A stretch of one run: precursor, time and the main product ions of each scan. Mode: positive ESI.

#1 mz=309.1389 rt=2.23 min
	204.946 | 22%
	177.107 | 22%
	174.069 | 55%
	136.080 | 22%
	132.087 | 44%
	128.057 | 100%
	102.039 | 22%
	100.044 | 22%
	91.060 | 22%
	86.008 | 33%

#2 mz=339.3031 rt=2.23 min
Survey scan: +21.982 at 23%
	146.069 | 19%
	121.109 | 19%
	120.084 | 100%
	104.056 | 28%
	95.093 | 19%
	83.090 | 38%
	81.070 | 38%
	69.069 | 38%
	57.032 | 19%
	56.051 | 19%

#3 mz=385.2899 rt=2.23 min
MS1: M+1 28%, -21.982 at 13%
	107.087 | 50%
	97.109 | 50%
	95.088 | 100%
	93.073 | 100%
	91.057 | 75%
	86.099 | 50%
	81.073 | 75%
	79.057 | 50%
	67.055 | 75%
	55.054 | 50%

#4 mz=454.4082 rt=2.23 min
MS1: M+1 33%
	395.330 | 29%
	293.287 | 10%
	283.197 | 19%
	275.279 | 10%
	267.939 | 10%
	193.956 | 10%
	129.072 | 10%
	120.086 | 10%
	85.029 | 100%
	60.084 | 19%

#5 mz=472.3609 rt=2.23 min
	472.357 | 100%
	454.409 | 32%
	187.148 | 16%
	171.090 | 16%
	157.925 | 16%
	85.035 | 32%
	81.070 | 32%
	79.056 | 16%
	67.053 | 16%
	60.083 | 48%

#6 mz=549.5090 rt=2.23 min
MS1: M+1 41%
	549.508 | 100%
	239.248 | 10%
	238.230 | 10%
	237.231 | 10%
	228.983 | 10%
	210.988 | 10%
	137.135 | 10%
	109.104 | 10%
	95.088 | 10%
	71.084 | 10%

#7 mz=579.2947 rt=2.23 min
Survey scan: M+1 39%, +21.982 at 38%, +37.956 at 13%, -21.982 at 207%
	549.521 | 80%
	407.269 | 40%
	385.290 | 40%
	321.863 | 20%
	314.087 | 20%
	299.262 | 20%
	265.270 | 20%
	195.010 | 100%
	185.082 | 20%
	184.083 | 40%

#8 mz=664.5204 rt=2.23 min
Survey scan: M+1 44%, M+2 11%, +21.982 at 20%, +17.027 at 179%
	664.528 | 30%
	608.419 | 5%
	552.355 | 7%
	523.485 | 8%
	184.081 | 100%

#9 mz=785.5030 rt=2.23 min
	767.543 | 6%
	727.539 | 13%
	726.475 | 6%
	700.525 | 58%
	674.499 | 16%
	644.566 | 6%
	517.438 | 6%
	185.093 | 10%
	184.077 | 100%

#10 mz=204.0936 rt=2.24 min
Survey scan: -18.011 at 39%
	144.068 | 40%
	133.053 | 80%
	132.053 | 40%
	131.076 | 100%
	130.072 | 40%
	86.989 | 20%
	84.046 | 40%
	72.044 | 20%
	62.929 | 20%
	56.001 | 20%

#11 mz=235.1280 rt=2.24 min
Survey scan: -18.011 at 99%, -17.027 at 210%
	235.127 | 23%
	207.133 | 10%
	166.066 | 10%
	162.108 | 13%
	155.073 | 6%
	148.047 | 6%
	110.075 | 100%
	82.054 | 10%
	70.065 | 13%
	43.020 | 6%

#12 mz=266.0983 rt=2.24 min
	266.095 | 6%
	136.065 | 100%

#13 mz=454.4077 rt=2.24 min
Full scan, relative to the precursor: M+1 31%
	454.406 | 100%
	320.349 | 11%
	136.067 | 17%
	120.087 | 6%
	95.084 | 6%
	93.044 | 6%
	85.032 | 62%
	75.077 | 6%
	71.045 | 6%
	60.085 | 11%

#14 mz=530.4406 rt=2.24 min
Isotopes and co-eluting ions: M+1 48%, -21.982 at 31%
	530.440 | 100%
	454.421 | 8%
	351.321 | 5%
	339.298 | 5%
	107.086 | 5%
	93.074 | 5%
	85.029 | 5%
	81.074 | 3%
	79.055 | 3%
	60.084 | 3%

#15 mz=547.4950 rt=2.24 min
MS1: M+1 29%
	547.490 | 100%
	530.443 | 20%
	353.313 | 13%
	237.233 | 13%
	129.914 | 13%
	97.105 | 20%
	81.072 | 13%
	71.084 | 7%
	69.073 | 7%
	50.914 | 7%

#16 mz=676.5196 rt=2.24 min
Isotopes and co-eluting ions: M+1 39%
	676.523 | 45%
	184.079 | 100%

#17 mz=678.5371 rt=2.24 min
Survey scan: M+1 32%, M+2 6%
	678.534 | 45%
	184.081 | 100%

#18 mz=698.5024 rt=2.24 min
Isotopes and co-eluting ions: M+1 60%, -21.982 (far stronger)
	698.503 | 26%
	639.428 | 12%
	547.490 | 100%
	515.429 | 5%
	184.075 | 4%
	146.991 | 4%

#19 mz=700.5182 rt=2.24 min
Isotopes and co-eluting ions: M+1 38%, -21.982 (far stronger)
	700.517 | 100%
	698.495 | 3%
	641.444 | 41%
	517.444 | 10%
	495.468 | 3%
	184.083 | 2%
	146.986 | 5%
	86.099 | 3%

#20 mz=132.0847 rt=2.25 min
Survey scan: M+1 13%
	117.064 | 50%
	86.099 | 100%
	77.042 | 75%
	63.088 | 25%
	62.934 | 50%
	56.050 | 50%
	44.051 | 75%
	43.059 | 25%
	42.037 | 25%
	41.040 | 50%

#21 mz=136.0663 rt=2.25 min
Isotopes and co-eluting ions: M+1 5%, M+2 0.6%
	136.067 | 57%
	119.039 | 100%
	109.014 | 6%
	94.044 | 11%
	92.027 | 18%
	67.029 | 6%
	65.017 | 6%

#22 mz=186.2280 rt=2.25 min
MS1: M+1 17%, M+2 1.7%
	186.229 | 39%
	136.066 | 65%
	119.039 | 65%
	92.021 | 26%
	74.099 | 39%
	71.090 | 26%
	58.067 | 26%
	57.070 | 90%
	43.055 | 100%
	41.042 | 26%

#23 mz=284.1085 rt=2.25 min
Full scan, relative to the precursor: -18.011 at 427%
	267.151 | 5%
	152.059 | 5%
	136.064 | 100%

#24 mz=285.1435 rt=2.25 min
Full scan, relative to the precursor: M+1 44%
	257.135 | 50%
	244.022 | 50%
	241.084 | 50%
	214.106 | 50%
	212.120 | 50%
	166.067 | 50%
	136.069 | 100%
	120.086 | 50%
	110.075 | 75%
	83.086 | 50%

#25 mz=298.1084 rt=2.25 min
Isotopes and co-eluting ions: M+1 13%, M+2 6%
	136.066 | 100%
	61.013 | 4%

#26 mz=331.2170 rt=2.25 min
	331.221 | 24%
	314.184 | 24%
	286.202 | 32%
	268.185 | 61%
	251.151 | 32%
	210.193 | 100%
	136.064 | 47%
	98.985 | 90%
	97.011 | 24%
	71.087 | 16%

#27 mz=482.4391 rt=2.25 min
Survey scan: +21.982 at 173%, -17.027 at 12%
	210.195 | 20%
	165.904 | 20%
	149.136 | 40%
	98.983 | 20%
	89.058 | 20%
	87.027 | 20%
	85.032 | 100%
	83.083 | 20%
	64.093 | 20%
	60.084 | 20%

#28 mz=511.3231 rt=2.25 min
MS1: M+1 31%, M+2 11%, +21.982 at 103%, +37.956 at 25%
	482.433 | 10%
	339.304 | 100%
	265.266 | 5%
	155.009 | 5%
	81.072 | 5%
	57.072 | 5%

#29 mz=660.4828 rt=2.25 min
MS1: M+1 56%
	519.468 | 100%
	511.484 | 10%
	467.392 | 10%
	450.342 | 10%
	382.295 | 10%
	339.314 | 21%
	268.243 | 10%
	184.079 | 33%
	164.816 | 10%
	86.099 | 16%

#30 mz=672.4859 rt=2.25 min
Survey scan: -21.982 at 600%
	672.476 | 100%
	613.415 | 35%
	519.458 | 25%
	489.397 | 18%
	467.432 | 12%
	382.290 | 12%
	184.076 | 34%
	146.984 | 18%
	107.086 | 12%
	86.107 | 6%

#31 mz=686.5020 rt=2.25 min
	672.494 | 52%
	627.424 | 26%
	627.322 | 26%
	545.487 | 100%
	431.086 | 39%
	184.076 | 52%
	128.086 | 13%
	96.012 | 13%
	73.039 | 13%
	41.028 | 13%

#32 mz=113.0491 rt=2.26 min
	95.069 | 32%
	84.088 | 32%
	81.049 | 16%
	70.066 | 64%
	69.015 | 32%
	68.036 | 16%
	55.005 | 16%
	54.035 | 32%
	43.030 | 100%
	42.036 | 32%

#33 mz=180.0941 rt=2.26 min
	180.095 | 30%
	135.033 | 41%
	110.042 | 41%
	107.051 | 41%
	97.994 | 78%
	68.024 | 20%
	57.071 | 41%
	56.967 | 20%
	45.035 | 100%
	43.017 | 20%

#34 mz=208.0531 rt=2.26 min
	193.154 | 60%
	192.142 | 19%
	178.135 | 14%
	86.991 | 14%
	86.006 | 9%
	80.050 | 9%
	69.070 | 9%
	61.012 | 100%
	58.999 | 14%
	56.050 | 26%

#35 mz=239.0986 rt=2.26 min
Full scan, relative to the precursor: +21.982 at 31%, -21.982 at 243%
	208.176 | 100%
	180.020 | 67%
	178.128 | 67%
	137.066 | 67%
	136.064 | 67%
	98.979 | 100%
	89.031 | 33%
	56.052 | 33%
	55.041 | 33%
	45.034 | 67%

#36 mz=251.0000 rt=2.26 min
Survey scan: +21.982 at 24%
	223.983 | 100%
	196.974 | 49%
	139.061 | 19%
	136.064 | 19%
	99.066 | 19%
	66.045 | 10%
	59.052 | 39%
	57.034 | 10%
	43.019 | 10%
	41.042 | 19%

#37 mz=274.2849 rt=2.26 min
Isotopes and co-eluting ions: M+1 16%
	274.289 | 49%
	212.241 | 100%
	121.092 | 20%
	120.086 | 30%
	96.047 | 20%
	88.077 | 30%
	84.050 | 20%
	70.062 | 20%
	57.071 | 39%
	44.050 | 30%

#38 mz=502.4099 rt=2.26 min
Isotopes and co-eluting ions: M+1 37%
	502.406 | 100%
	274.280 | 10%
	144.105 | 10%
	136.061 | 6%
	135.123 | 6%
	121.103 | 6%
	93.070 | 6%
	85.029 | 22%
	81.072 | 10%
	60.086 | 6%

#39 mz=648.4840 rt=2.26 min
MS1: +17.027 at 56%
	648.484 | 40%
	507.456 | 7%
	502.403 | 13%
	184.078 | 100%

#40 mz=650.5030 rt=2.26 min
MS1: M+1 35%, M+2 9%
	650.497 | 22%
	184.079 | 100%

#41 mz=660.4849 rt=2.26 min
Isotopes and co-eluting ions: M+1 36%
	650.515 | 31%
	519.458 | 66%
	495.375 | 9%
	467.386 | 13%
	382.298 | 13%
	184.079 | 100%
	96.854 | 4%
	86.105 | 4%
	52.928 | 4%
	42.051 | 4%

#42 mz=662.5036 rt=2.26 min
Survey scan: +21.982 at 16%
	521.478 | 100%
	519.458 | 6%
	184.081 | 5%

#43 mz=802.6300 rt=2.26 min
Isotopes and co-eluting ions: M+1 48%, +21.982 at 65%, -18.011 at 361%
	802.620 | 100%
	784.618 | 46%
	743.503 | 10%
	662.455 | 10%
	521.475 | 83%
	221.274 | 5%
	190.026 | 5%
	184.079 | 41%
	117.091 | 5%
	41.941 | 5%

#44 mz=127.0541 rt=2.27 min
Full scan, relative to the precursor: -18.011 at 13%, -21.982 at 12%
	127.053 | 33%
	110.028 | 33%
	96.063 | 33%
	85.978 | 33%
	85.054 | 100%
	81.045 | 67%
	68.029 | 33%
	43.031 | 67%
	41.039 | 29%
	40.930 | 29%

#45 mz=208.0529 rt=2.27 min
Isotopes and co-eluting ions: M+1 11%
	193.152 | 36%
	192.142 | 20%
	178.126 | 17%
	160.050 | 10%
	123.070 | 10%
	114.038 | 17%
	86.988 | 20%
	61.010 | 100%
	58.997 | 17%
	56.050 | 26%

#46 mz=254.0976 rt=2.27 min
	208.174 | 11%
	193.152 | 7%
	148.063 | 7%
	138.070 | 11%
	137.067 | 24%
	136.064 | 100%
	119.038 | 7%
	99.043 | 7%
	59.049 | 11%

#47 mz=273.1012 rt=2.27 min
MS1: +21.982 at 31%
	237.108 | 11%
	152.154 | 5%
	136.059 | 11%
	123.060 | 5%
	120.081 | 100%
	105.029 | 5%
	103.058 | 16%
	98.029 | 5%
	93.058 | 5%
	75.029 | 11%

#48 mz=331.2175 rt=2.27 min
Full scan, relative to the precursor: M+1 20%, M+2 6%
	331.216 | 17%
	314.187 | 16%
	286.190 | 30%
	268.186 | 62%
	251.153 | 27%
	234.197 | 13%
	210.191 | 100%
	137.044 | 13%
	98.986 | 33%
	97.013 | 14%

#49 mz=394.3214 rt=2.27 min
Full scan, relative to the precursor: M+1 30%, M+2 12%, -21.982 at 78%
	314.182 | 67%
	286.190 | 67%
	268.176 | 67%
	251.164 | 67%
	210.199 | 100%
	156.087 | 100%
	137.051 | 67%
	136.067 | 67%
	110.072 | 100%
	81.071 | 67%

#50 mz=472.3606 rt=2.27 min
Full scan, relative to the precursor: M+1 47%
	472.361 | 100%
	175.145 | 35%
	155.030 | 35%
	121.105 | 35%
	110.073 | 35%
	93.069 | 18%
	85.028 | 35%
	81.074 | 18%
	66.053 | 18%
	60.085 | 18%

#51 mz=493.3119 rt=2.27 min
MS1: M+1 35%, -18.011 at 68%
	475.304 | 23%
	339.304 | 100%
	265.266 | 9%
	247.248 | 9%
	211.047 | 9%
	155.016 | 41%
	107.092 | 9%
	95.086 | 9%
	81.071 | 5%
	43.056 | 9%

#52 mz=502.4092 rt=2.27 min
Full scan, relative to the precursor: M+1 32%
	502.406 | 100%
	136.062 | 7%
	121.103 | 5%
	109.107 | 5%
	95.086 | 5%
	93.070 | 5%
	85.030 | 29%
	81.071 | 5%
	67.055 | 5%
	60.083 | 7%

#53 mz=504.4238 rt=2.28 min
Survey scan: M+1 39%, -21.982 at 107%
	504.427 | 100%
	502.406 | 29%
	109.105 | 9%
	95.093 | 6%
	85.032 | 15%
	71.035 | 3%
	67.054 | 3%
	60.082 | 9%
	47.048 | 3%
	42.912 | 3%

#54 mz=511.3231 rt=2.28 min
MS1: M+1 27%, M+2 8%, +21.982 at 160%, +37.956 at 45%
	504.421 | 5%
	339.304 | 100%

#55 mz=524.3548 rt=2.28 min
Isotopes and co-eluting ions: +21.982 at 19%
	511.491 | 7%
	411.381 | 7%
	348.341 | 7%
	339.304 | 36%
	231.100 | 7%
	184.080 | 100%
	86.099 | 7%

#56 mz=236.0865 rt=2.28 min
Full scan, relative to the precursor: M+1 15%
	136.069 | 100%
	134.114 | 25%
	123.066 | 25%
	119.075 | 25%
	118.034 | 25%
	111.050 | 25%
	110.073 | 50%
	95.041 | 25%
	74.063 | 25%
	66.936 | 50%

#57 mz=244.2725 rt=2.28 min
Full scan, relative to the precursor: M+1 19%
	244.276 | 30%
	146.062 | 30%
	144.072 | 30%
	130.071 | 100%
	95.088 | 30%
	83.089 | 20%
	81.074 | 20%
	74.027 | 30%
	57.069 | 30%
	44.051 | 30%

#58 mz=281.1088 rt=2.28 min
	236.087 | 17%
	178.083 | 9%
	151.033 | 8%
	150.036 | 6%
	148.067 | 11%
	136.066 | 100%
	101.025 | 8%

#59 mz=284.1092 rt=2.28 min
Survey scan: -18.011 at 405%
	266.292 | 17%
	210.076 | 4%
	183.089 | 4%
	138.050 | 9%
	137.051 | 20%
	136.062 | 100%
	81.072 | 7%
	45.035 | 4%

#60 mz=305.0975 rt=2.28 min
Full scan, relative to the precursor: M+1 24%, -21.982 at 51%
	266.297 | 12%
	257.284 | 12%
	159.034 | 100%
	136.066 | 12%
	117.105 | 6%
	105.074 | 12%
	104.039 | 6%
	101.061 | 12%
	69.035 | 6%
	48.968 | 6%

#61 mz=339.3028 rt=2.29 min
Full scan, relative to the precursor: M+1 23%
	339.301 | 50%
	135.121 | 55%
	120.086 | 38%
	97.105 | 39%
	95.086 | 95%
	83.087 | 100%
	81.071 | 83%
	69.070 | 97%
	67.055 | 28%
	55.054 | 74%

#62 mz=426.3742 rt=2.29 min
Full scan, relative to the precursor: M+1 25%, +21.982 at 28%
	426.375 | 87%
	367.299 | 7%
	144.107 | 5%
	123.120 | 5%
	97.102 | 5%
	93.069 | 5%
	85.030 | 100%
	71.086 | 5%
	69.073 | 5%
	60.083 | 9%

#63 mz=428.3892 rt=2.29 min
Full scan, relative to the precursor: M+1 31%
	426.372 | 16%
	369.325 | 13%
	267.273 | 6%
	144.107 | 6%
	89.061 | 6%
	85.030 | 100%
	61.959 | 6%
	60.081 | 13%

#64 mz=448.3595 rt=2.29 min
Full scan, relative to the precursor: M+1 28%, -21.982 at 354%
	448.358 | 100%
	428.403 | 53%
	355.947 | 21%
	110.098 | 11%
	95.092 | 21%
	85.028 | 91%
	81.071 | 21%
	71.087 | 32%
	67.053 | 11%
	41.032 | 11%

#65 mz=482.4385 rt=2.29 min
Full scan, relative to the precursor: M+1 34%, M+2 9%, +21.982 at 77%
	482.436 | 100%
	423.354 | 7%
	341.274 | 7%
	310.325 | 19%
	85.029 | 30%
	82.876 | 7%
	67.058 | 7%
	60.082 | 7%
	55.056 | 4%
	54.910 | 4%

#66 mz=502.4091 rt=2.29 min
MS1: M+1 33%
	482.451 | 35%
	135.121 | 26%
	121.100 | 26%
	109.102 | 26%
	105.072 | 26%
	93.072 | 26%
	85.033 | 100%
	81.071 | 26%
	79.056 | 44%
	60.084 | 35%

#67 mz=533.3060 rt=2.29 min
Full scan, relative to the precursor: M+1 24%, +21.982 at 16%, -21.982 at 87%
	533.313 | 22%
	502.409 | 12%
	339.299 | 21%
	195.008 | 100%
	143.021 | 4%

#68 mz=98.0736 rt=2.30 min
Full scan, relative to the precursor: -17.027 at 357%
	98.075 | 40%
	81.048 | 80%
	70.010 | 20%
	56.966 | 20%
	56.036 | 20%
	54.985 | 40%
	54.035 | 100%
	43.030 | 20%
	42.036 | 60%
	40.020 | 40%

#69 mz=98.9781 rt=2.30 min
	82.029 | 34%
	81.047 | 100%
	71.952 | 17%
	71.063 | 34%
	62.964 | 17%
	55.021 | 34%
	54.034 | 61%
	44.013 | 17%
	43.019 | 76%
	42.034 | 55%

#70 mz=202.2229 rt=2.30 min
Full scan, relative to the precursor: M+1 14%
	157.959 | 67%
	109.067 | 67%
	84.045 | 100%
	69.031 | 33%
	66.026 | 33%
	58.068 | 33%
	57.069 | 33%
	44.052 | 33%
	43.056 | 67%
	41.042 | 67%

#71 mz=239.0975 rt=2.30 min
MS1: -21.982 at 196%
	126.057 | 100%
	98.988 | 100%
	96.081 | 100%
	84.056 | 50%
	83.075 | 50%
	74.064 | 50%
	73.011 | 50%
	70.034 | 50%
	69.073 | 50%
	57.069 | 50%

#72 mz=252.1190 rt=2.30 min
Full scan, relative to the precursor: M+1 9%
	136.066 | 100%
	99.046 | 4%

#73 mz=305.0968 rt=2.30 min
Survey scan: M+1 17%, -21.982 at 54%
	159.029 | 92%
	136.067 | 100%
	119.038 | 9%
	99.046 | 9%
	97.030 | 4%
	95.084 | 9%
	83.109 | 4%
	81.031 | 4%
	73.029 | 4%
	69.034 | 4%

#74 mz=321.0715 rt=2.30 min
	276.126 | 100%
	208.791 | 50%
	196.107 | 50%
	181.074 | 50%
	174.998 | 50%
	159.027 | 50%
	138.883 | 50%
	120.075 | 50%
	91.057 | 50%
	60.045 | 50%

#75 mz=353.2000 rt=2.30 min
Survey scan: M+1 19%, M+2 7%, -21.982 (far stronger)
	275.216 | 100%
	249.197 | 10%
	238.947 | 10%
	223.794 | 10%
	185.103 | 10%
	173.081 | 10%
	172.099 | 10%
	167.126 | 10%
	145.084 | 10%
	92.104 | 10%

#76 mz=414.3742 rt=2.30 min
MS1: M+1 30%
	355.295 | 31%
	279.100 | 21%
	275.219 | 21%
	136.066 | 31%
	131.055 | 10%
	126.898 | 10%
	85.032 | 100%
	79.888 | 10%
	46.950 | 10%
	46.065 | 10%

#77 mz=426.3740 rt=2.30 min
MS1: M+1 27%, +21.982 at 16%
	426.375 | 96%
	367.300 | 9%
	297.219 | 7%
	85.029 | 100%
	83.087 | 5%
	60.081 | 13%

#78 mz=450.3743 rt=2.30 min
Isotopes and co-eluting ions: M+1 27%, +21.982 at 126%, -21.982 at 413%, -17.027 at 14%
	450.369 | 100%
	428.389 | 85%
	378.992 | 20%
	369.306 | 20%
	281.894 | 20%
	144.109 | 20%
	95.088 | 20%
	85.032 | 51%
	81.073 | 20%
	60.083 | 10%

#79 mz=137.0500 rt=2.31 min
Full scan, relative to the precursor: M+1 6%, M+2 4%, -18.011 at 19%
	137.048 | 89%
	120.044 | 86%
	119.038 | 79%
	110.036 | 100%
	95.047 | 31%
	94.047 | 31%
	92.028 | 21%
	82.044 | 52%
	67.031 | 52%
	55.032 | 42%

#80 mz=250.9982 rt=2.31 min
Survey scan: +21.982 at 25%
	230.263 | 29%
	223.986 | 100%
	212.243 | 21%
	196.966 | 65%
	110.079 | 21%
	82.066 | 21%
	71.085 | 14%
	62.061 | 29%
	59.051 | 21%
	57.070 | 14%

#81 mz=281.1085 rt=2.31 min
	236.090 | 18%
	151.031 | 8%
	150.031 | 6%
	149.024 | 6%
	148.072 | 9%
	136.064 | 100%
	120.083 | 6%
	101.024 | 8%
	57.070 | 6%

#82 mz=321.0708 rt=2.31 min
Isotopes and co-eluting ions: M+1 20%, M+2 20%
	300.290 | 100%
	175.011 | 50%
	162.056 | 50%
	149.026 | 50%
	120.085 | 50%
	112.143 | 50%
	98.978 | 50%
	95.088 | 50%
	83.947 | 50%
	60.047 | 100%

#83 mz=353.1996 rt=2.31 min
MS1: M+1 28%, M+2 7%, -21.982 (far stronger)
	353.198 | 16%
	275.214 | 100%
	240.097 | 5%
	230.150 | 5%
	183.091 | 5%
	141.857 | 5%
	136.041 | 5%
	130.827 | 5%
	113.055 | 5%
	105.074 | 11%

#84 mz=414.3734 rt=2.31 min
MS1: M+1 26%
	414.374 | 94%
	355.303 | 20%
	279.107 | 26%
	275.223 | 13%
	189.030 | 13%
	144.112 | 13%
	136.071 | 20%
	85.032 | 100%
	69.014 | 7%
	60.082 | 20%

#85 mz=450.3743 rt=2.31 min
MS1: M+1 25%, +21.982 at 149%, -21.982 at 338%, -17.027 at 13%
	450.375 | 100%
	414.369 | 25%
	175.151 | 16%
	85.030 | 41%
	81.074 | 16%
	67.055 | 8%
	66.898 | 8%
	60.082 | 16%
	52.976 | 8%
	46.066 | 8%

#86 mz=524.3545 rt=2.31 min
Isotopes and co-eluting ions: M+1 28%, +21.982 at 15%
	524.348 | 7%
	450.396 | 7%
	184.080 | 100%

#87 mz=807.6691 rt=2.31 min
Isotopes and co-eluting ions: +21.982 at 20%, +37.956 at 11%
	807.665 | 73%
	774.601 | 42%
	756.593 | 16%
	666.520 | 10%
	368.866 | 6%
	185.080 | 10%
	184.080 | 100%
	59.075 | 6%

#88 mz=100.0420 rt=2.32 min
	82.070 | 50%
	69.038 | 50%
	59.050 | 33%
	58.030 | 100%
	56.049 | 17%
	55.045 | 17%
	44.016 | 67%
	43.020 | 33%
	42.032 | 17%
	41.041 | 33%

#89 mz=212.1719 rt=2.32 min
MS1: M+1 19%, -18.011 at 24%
	137.051 | 50%
	119.066 | 75%
	111.078 | 50%
	109.010 | 50%
	94.067 | 50%
	93.071 | 50%
	69.075 | 25%
	65.038 | 25%
	57.033 | 25%
	45.035 | 100%

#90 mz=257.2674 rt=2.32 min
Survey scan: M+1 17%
	257.266 | 100%
	89.073 | 17%
	81.058 | 8%
	71.885 | 8%
	71.060 | 8%
	58.067 | 8%
	55.040 | 8%
	44.054 | 8%
	43.055 | 17%
	42.022 | 8%

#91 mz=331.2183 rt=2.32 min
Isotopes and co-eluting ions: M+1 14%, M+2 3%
	314.190 | 16%
	286.195 | 27%
	268.181 | 83%
	251.156 | 23%
	225.140 | 11%
	210.191 | 100%
	137.046 | 11%
	97.012 | 24%
	95.088 | 11%
	93.071 | 10%

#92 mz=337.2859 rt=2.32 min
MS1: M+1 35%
	286.186 | 31%
	268.181 | 77%
	251.156 | 31%
	210.193 | 100%
	182.085 | 37%
	97.018 | 18%
	95.087 | 18%
	81.072 | 18%
	78.986 | 18%
	69.072 | 18%

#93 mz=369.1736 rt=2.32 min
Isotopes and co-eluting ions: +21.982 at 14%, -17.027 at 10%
	324.342 | 100%
	279.185 | 100%
	182.087 | 100%
	177.109 | 50%
	175.184 | 50%
	159.081 | 50%
	148.844 | 50%
	102.066 | 50%
	100.078 | 50%
	91.033 | 50%

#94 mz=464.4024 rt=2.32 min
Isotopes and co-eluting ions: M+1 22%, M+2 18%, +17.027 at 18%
	464.402 | 100%
	343.032 | 27%
	184.080 | 27%
	166.034 | 14%
	149.002 | 14%
	125.008 | 14%
	120.114 | 14%
	100.078 | 14%
	86.100 | 27%
	85.033 | 14%

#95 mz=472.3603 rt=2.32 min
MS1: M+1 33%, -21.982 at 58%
	472.359 | 100%
	144.107 | 13%
	95.087 | 13%
	93.073 | 9%
	91.055 | 9%
	85.032 | 18%
	79.056 | 13%
	67.055 | 13%
	60.083 | 13%
	57.033 | 9%

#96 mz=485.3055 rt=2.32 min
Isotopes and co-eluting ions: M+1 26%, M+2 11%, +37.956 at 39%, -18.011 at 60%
	472.380 | 18%
	313.286 | 100%
	257.248 | 12%
	247.079 | 12%
	155.012 | 6%
	109.104 | 6%
	101.926 | 6%
	95.093 | 6%
	85.104 | 12%
	71.090 | 6%

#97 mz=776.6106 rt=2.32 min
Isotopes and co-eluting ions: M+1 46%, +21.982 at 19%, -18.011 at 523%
	776.602 | 100%
	758.605 | 10%
	599.531 | 4%
	522.375 | 6%
	504.365 | 4%
	313.286 | 8%
	311.270 | 4%
	185.086 | 4%
	184.076 | 49%
	86.096 | 4%

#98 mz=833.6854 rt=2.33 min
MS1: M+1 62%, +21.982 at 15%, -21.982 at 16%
	833.677 | 69%
	776.613 | 64%
	356.093 | 7%
	185.094 | 7%
	184.080 | 100%
	86.094 | 7%

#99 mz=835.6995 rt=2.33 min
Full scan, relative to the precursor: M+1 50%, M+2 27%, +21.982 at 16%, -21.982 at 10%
	835.711 | 88%
	833.681 | 21%
	507.121 | 7%
	476.724 | 7%
	362.848 | 7%
	316.034 | 7%
	288.234 | 7%
	184.082 | 100%
	161.858 | 7%
	147.107 | 7%

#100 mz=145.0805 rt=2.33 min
	145.082 | 19%
	118.069 | 100%
	117.061 | 15%
	103.958 | 19%
	91.057 | 59%
	82.035 | 7%
	62.929 | 48%

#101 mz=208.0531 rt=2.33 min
	193.151 | 39%
	192.144 | 23%
	114.041 | 19%
	105.005 | 11%
	82.067 | 19%
	74.062 | 8%
	61.011 | 100%
	58.996 | 15%
	56.050 | 19%
	41.042 | 8%

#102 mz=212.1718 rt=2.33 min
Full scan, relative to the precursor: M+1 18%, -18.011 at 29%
	208.183 | 67%
	193.151 | 67%
	123.069 | 67%
	94.071 | 100%
	93.072 | 67%
	89.063 | 67%
	83.089 | 67%
	81.073 | 67%
	61.012 | 100%
	57.069 | 67%

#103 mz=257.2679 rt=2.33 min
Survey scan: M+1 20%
	257.268 | 100%
	239.094 | 15%
	109.852 | 8%
	93.057 | 8%
	89.070 | 8%
	84.025 | 8%
	67.047 | 8%
	62.063 | 8%
	45.033 | 8%
	43.020 | 8%

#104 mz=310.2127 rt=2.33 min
	310.214 | 80%
	236.135 | 45%
	211.158 | 18%
	198.086 | 27%
	180.067 | 100%
	163.040 | 18%
	152.075 | 27%
	127.083 | 27%
	101.059 | 18%
	100.040 | 18%

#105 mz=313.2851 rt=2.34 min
	192.027 | 40%
	157.084 | 40%
	136.067 | 40%
	120.082 | 60%
	116.074 | 40%
	95.085 | 40%
	91.055 | 60%
	85.106 | 40%
	71.090 | 40%
	57.072 | 100%

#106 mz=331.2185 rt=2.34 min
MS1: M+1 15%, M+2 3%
	314.190 | 16%
	286.195 | 25%
	268.181 | 87%
	251.153 | 23%
	210.193 | 100%
	137.046 | 9%
	132.014 | 9%
	97.013 | 24%
	95.088 | 8%
	81.071 | 9%

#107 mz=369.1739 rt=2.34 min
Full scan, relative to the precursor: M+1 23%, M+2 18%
	331.225 | 12%
	314.192 | 39%
	286.191 | 43%
	268.184 | 83%
	251.160 | 21%
	225.138 | 21%
	210.189 | 100%
	137.045 | 12%
	97.012 | 16%
	67.055 | 8%

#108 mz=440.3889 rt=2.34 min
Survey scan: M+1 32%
	440.386 | 100%
	304.238 | 14%
	297.181 | 14%
	279.276 | 14%
	173.203 | 14%
	155.028 | 14%
	114.057 | 27%
	111.121 | 14%
	85.033 | 82%
	60.084 | 14%

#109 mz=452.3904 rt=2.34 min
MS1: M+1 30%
	452.385 | 100%
	440.395 | 23%
	136.059 | 16%
	120.085 | 69%
	104.054 | 8%
	97.106 | 8%
	89.062 | 8%
	86.096 | 16%
	85.030 | 39%
	60.082 | 16%

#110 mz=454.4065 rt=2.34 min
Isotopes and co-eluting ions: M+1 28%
	454.411 | 100%
	395.334 | 8%
	325.241 | 6%
	297.210 | 6%
	283.203 | 6%
	125.137 | 4%
	97.069 | 6%
	85.032 | 81%
	71.086 | 4%
	60.083 | 8%

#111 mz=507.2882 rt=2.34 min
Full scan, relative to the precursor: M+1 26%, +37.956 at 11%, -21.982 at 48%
	507.289 | 19%
	454.405 | 100%
	395.328 | 19%
	313.281 | 52%
	195.013 | 48%
	86.941 | 10%
	85.032 | 29%
	80.882 | 10%
	80.010 | 10%
	79.007 | 10%

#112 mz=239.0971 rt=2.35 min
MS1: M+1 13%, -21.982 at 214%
	137.064 | 50%
	122.051 | 25%
	119.087 | 25%
	118.952 | 25%
	98.979 | 100%
	87.086 | 25%
	83.050 | 25%
	64.043 | 25%
	59.035 | 25%
	57.069 | 25%

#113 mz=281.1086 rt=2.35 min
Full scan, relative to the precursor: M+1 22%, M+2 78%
	236.081 | 21%
	151.033 | 12%
	150.031 | 9%
	148.065 | 17%
	136.064 | 100%
	132.085 | 6%
	126.055 | 6%
	120.078 | 9%
	88.023 | 9%
	57.071 | 6%

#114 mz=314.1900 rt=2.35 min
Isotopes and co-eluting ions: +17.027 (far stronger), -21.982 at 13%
	268.177 | 50%
	243.101 | 50%
	240.186 | 50%
	158.086 | 75%
	136.061 | 100%
	120.080 | 50%
	89.926 | 25%
	84.020 | 25%
	69.070 | 50%
	57.990 | 25%

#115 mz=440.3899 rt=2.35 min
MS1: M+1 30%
	440.392 | 100%
	381.318 | 19%
	378.185 | 19%
	257.237 | 19%
	144.106 | 10%
	135.120 | 10%
	115.100 | 10%
	85.030 | 99%
	60.081 | 10%
	57.071 | 10%

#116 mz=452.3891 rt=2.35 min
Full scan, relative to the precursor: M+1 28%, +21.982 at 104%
	452.385 | 100%
	440.398 | 20%
	279.182 | 30%
	273.273 | 20%
	120.086 | 40%
	111.118 | 20%
	86.103 | 10%
	85.030 | 60%
	83.091 | 10%
	60.082 | 20%

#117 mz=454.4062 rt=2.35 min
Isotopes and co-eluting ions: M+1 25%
	454.404 | 100%
	395.334 | 8%
	282.281 | 6%
	227.129 | 4%
	177.167 | 4%
	125.099 | 4%
	97.102 | 4%
	85.029 | 92%
	83.086 | 4%
	60.081 | 8%

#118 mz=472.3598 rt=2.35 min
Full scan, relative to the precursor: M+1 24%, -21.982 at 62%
	472.362 | 100%
	454.410 | 58%
	267.845 | 12%
	147.116 | 12%
	145.104 | 12%
	133.110 | 12%
	121.108 | 12%
	85.030 | 25%
	60.080 | 12%
	56.991 | 6%

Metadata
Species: Homo sapiens
Acquired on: ABI Sciex 6600 TripleTOF
Material: breast cancer cells
Genotype: YEATS7 knockdown
Strain: MCF-7
This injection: sample source: MCF-7 cell; chromatography: Reversed phase; ACQUITY UPLC BEH Amide (100 x 2.1mm,1.7um)
Dataset: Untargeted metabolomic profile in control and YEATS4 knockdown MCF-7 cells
